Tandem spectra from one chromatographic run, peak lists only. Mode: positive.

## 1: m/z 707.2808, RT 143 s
365.136; 100
366.141; 45
191.063; 23
163.076; 22
584.057; 21
267.055; 21
688.066; 21
365.188; 20
266.968; 20
521.684; 19
181.099; 18
416.069; 17
353.065; 17
415.250; 17
454.869; 17
237.123; 17
364.853; 16
183.103; 14

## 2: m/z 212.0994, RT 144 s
149.059; 100
105.033; 30
150.063; 14
106.036; 5
133.101; 4
131.089; 4
148.167; 4
143.996; 4
125.987; 3
192.023; 3
119.002; 3
175.077; 3
95.086; 3
136.088; 3
90.009; 3
95.049; 3

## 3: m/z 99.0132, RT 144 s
91.015; 100
87.005; 74
97.008; 63
81.042; 60

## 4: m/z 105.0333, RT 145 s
105.032; 100
85.523; 21

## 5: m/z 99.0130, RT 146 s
88.022; 100
86.998; 96
87.078; 75
97.098; 17

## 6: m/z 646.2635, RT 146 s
337.105; 100
149.059; 65
315.120; 36
150.060; 31
105.035; 31
332.142; 23
316.122; 20
274.740; 15
303.125; 13
337.154; 13
610.026; 13
333.165; 12
286.902; 12
283.120; 11
340.146; 11
317.116; 11
435.137; 11
531.276; 11

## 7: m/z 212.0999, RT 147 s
149.061; 100
105.033; 31
150.063; 18
106.037; 9
119.088; 7
89.059; 6
133.106; 6
105.053; 5
109.097; 5
123.078; 4
175.006; 4
138.068; 4
121.104; 4
171.082; 3

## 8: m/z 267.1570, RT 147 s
267.155; 100
119.089; 49
203.143; 45
125.058; 42
143.131; 42
256.153; 41
99.008; 39
125.093; 37
251.202; 34
139.112; 32
112.118; 31
231.204; 30
115.073; 23
249.105; 22

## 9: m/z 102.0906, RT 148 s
88.021; 100
79.017; 55
102.090; 51
78.932; 49
84.960; 45
97.027; 38
91.026; 36
76.878; 29

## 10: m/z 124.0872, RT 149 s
100.027; 100
124.088; 76
107.072; 66

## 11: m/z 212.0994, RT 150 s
149.059; 100
105.034; 40
150.062; 15
195.121; 10
96.040; 8
149.095; 7
106.054; 7
125.062; 7
194.142; 7
193.121; 6
106.034; 6
171.100; 5
197.114; 5
143.996; 5
104.998; 4
109.061; 4
167.057; 4

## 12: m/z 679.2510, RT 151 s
365.135; 100
337.104; 46
366.141; 26
338.108; 17
339.108; 5
367.222; 3
367.138; 3
125.835; 3

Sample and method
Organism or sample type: Homo sapiens
Instrument: maXis
Preparation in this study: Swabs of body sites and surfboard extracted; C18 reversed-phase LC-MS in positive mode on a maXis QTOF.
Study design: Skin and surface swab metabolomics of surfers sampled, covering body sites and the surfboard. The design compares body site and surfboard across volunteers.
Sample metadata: material: surfboard surface swab; method: C18 reversed phase, positive mode, maXis
Study: Surferbiome Ireland
Keywords: surfer, american gut
